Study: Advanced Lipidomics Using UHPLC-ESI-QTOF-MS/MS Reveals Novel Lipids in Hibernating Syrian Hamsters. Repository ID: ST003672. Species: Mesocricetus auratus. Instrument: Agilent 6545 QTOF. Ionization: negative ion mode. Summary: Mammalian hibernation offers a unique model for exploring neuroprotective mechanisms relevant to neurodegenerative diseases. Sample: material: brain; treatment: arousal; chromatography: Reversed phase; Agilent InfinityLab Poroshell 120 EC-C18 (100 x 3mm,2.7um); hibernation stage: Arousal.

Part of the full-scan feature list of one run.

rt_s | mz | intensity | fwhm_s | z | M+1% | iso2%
9 | 169.972 | 7.7e2 | 8 | - | - | -
22 | 102.974 | 9.0e2 | 22 | - | - | -
30 | 169.973 | 8.6e2 | 21 | - | - | -
31 | 469.006 | 8.3e2 | 27 | - | - | -
31 | 169.984 | 9.5e2 | 12 | - | - | -
40 | 281.248 | 2.1e3 | 23 | - | - | -
41 | 347.046 | 3.8e3 | 2 | - | - | -
41 | 403.008 | 3.4e3 | 2 | 1 | 24 | -
41 | 629.155 | 2.8e3 | 2 | - | - | -
41 | 429.050 | 2.6e3 | 2 | - | - | -
41 | 673.119 | 2.3e3 | 2 | - | - | -
41 | 282.251 | 7.1e2 | 12 | - | - | -
41 | 226.035 | 3.2e3 | 3 | - | - | -
41 | 607.173 | 1.9e3 | 2 | - | - | -
41 | 439.048 | 1.9e3 | 3 | - | - | -
41 | 197.007 | 1.5e3 | 2 | - | - | -
41 | 613.139 | 1.2e3 | 2 | - | - | -
41 | 606.075 | 1.1e3 | 2 | - | - | -
42 | 500.082 | 5.1e3 | 2 | - | - | -
42 | 165.019 | 4.9e3 | 3 | - | - | -
42 | 158.973 | 4.3e3 | 3 | - | - | -
42 | 290.978 | 3.9e3 | 2 | - | - | -
42 | 181.014 | 3.3e3 | 4 | - | - | -
42 | 423.034 | 2.6e3 | 2 | - | - | -
42 | 382.099 | 1.7e3 | 3 | - | - | -
42 | 302.099 | 1.5e3 | 2 | - | - | -
42 | 425.034 | 1.3e3 | 2 | - | - | -
42 | 629.275 | 1.3e3 | 2 | - | - | -
42 | 284.087 | 1.2e3 | 3 | - | - | -
42 | 235.007 | 1.0e3 | 2 | - | - | -
42 | 595.290 | 9.7e2 | 2 | - | - | -
42 | 379.028 | 8.6e2 | 2 | - | - | -
42 | 222.008 | 8.3e2 | 2 | - | - | -
42 | 207.014 | 3.6e3 | 2 | - | - | -
42 | 144.067 | 2.7e3 | 4 | - | - | -
42 | 186.041 | 1.6e3 | 3 | - | - | -
42 | 367.028 | 1.6e3 | 3 | - | - | -
42 | 294.046 | 1.2e3 | 3 | - | - | -
42 | 400.064 | 7.1e2 | 2 | - | - | -
43 | 241.013 | 5.4e3 | 2 | - | - | -
43 | 333.059 | 4.9e3 | 2 | - | - | -
43 | 268.012 | 4.1e3 | 2 | - | - | -
43 | 298.020 | 4.1e3 | 2 | - | - | -
43 | 111.007 | 3.0e3 | 4 | - | - | -
43 | 294.076 | 2.6e3 | 2 | - | - | -
43 | 445.052 | 2.6e3 | 2 | - | - | -
43 | 188.983 | 2.6e3 | 3 | - | - | -
43 | 156.030 | 2.4e3 | 3 | - | - | -
43 | 442.072 | 2.3e3 | 2 | - | - | -
43 | 315.082 | 1.9e3 | 2 | - | - | -
43 | 392.062 | 1.5e3 | 2 | - | - | -
43 | 246.990 | 1.5e3 | 2 | - | - | -
43 | 224.023 | 1.4e3 | 2 | - | - | -
43 | 252.017 | 1.3e3 | 2 | - | - | -
43 | 411.054 | 1.2e3 | 3 | - | - | -
43 | 241.108 | 1.2e3 | 2 | - | - | -
43 | 409.039 | 1.1e3 | 3 | - | - | -
43 | 230.103 | 1.1e3 | 2 | - | - | -
43 | 159.066 | 1.1e3 | 2 | - | - | -
43 | 334.022 | 1.0e3 | 3 | - | - | -
43 | 615.259 | 1.0e3 | 3 | - | - | -
43 | 297.072 | 8.9e2 | 3 | - | - | -
43 | 524.106 | 8.9e2 | 2 | - | - | -
43 | 101.061 | 8.1e2 | 2 | - | - | -
43 | 244.046 | 7.8e2 | 2 | - | - | -
43 | 200.056 | 5.6e3 | 2 | - | - | -
43 | 339.032 | 5.3e3 | 2 | - | - | -
43 | 114.019 | 5.3e3 | 3 | - | - | -
43 | 290.088 | 5.2e3 | 1 | - | - | -
43 | 195.050 | 5.0e3 | 3 | - | - | -
43 | 169.061 | 4.9e3 | 2 | - | - | -
43 | 170.045 | 4.8e3 | 2 | - | - | -
43 | 254.034 | 4.4e3 | 2 | - | - | -
43 | 126.019 | 4.3e3 | 2 | - | - | -
43 | 229.000 | 4.1e3 | 2 | - | - | -
43 | 207.029 | 3.7e3 | 3 | - | - | -
43 | 163.023 | 3.7e3 | 3 | - | - | -
43 | 292.050 | 3.6e3 | 1 | - | - | -
43 | 155.046 | 3.5e3 | 2 | - | - | -
43 | 147.030 | 3.4e3 | 3 | - | - | -
43 | 218.067 | 3.0e3 | 3 | - | - | -
43 | 283.067 | 2.9e3 | 2 | - | - | -
43 | 441.065 | 2.7e3 | 2 | - | - | -
43 | 196.027 | 2.6e3 | 1 | - | - | -
43 | 289.033 | 2.6e3 | 2 | - | - | -
43 | 156.066 | 2.5e3 | 3 | - | - | -
43 | 301.064 | 2.5e3 | 2 | - | - | -
43 | 324.093 | 2.4e3 | 2 | - | - | -
43 | 276.036 | 2.4e3 | 1 | - | - | -
43 | 160.061 | 2.2e3 | 2 | - | - | -
43 | 182.012 | 2.2e3 | 1 | - | - | -
43 | 199.072 | 2.2e3 | 3 | - | - | -
43 | 173.083 | 2.2e3 | 2 | - | - | -
43 | 144.030 | 2.1e3 | 2 | - | - | -
43 | 309.023 | 2.1e3 | 2 | - | - | -
43 | 161.006 | 1.9e3 | 2 | - | - | -
43 | 249.040 | 1.8e3 | 2 | - | - | -
43 | 251.057 | 1.8e3 | 3 | - | - | -
43 | 145.014 | 1.8e3 | 9 | - | - | -
43 | 142.051 | 1.8e3 | 3 | - | - | -
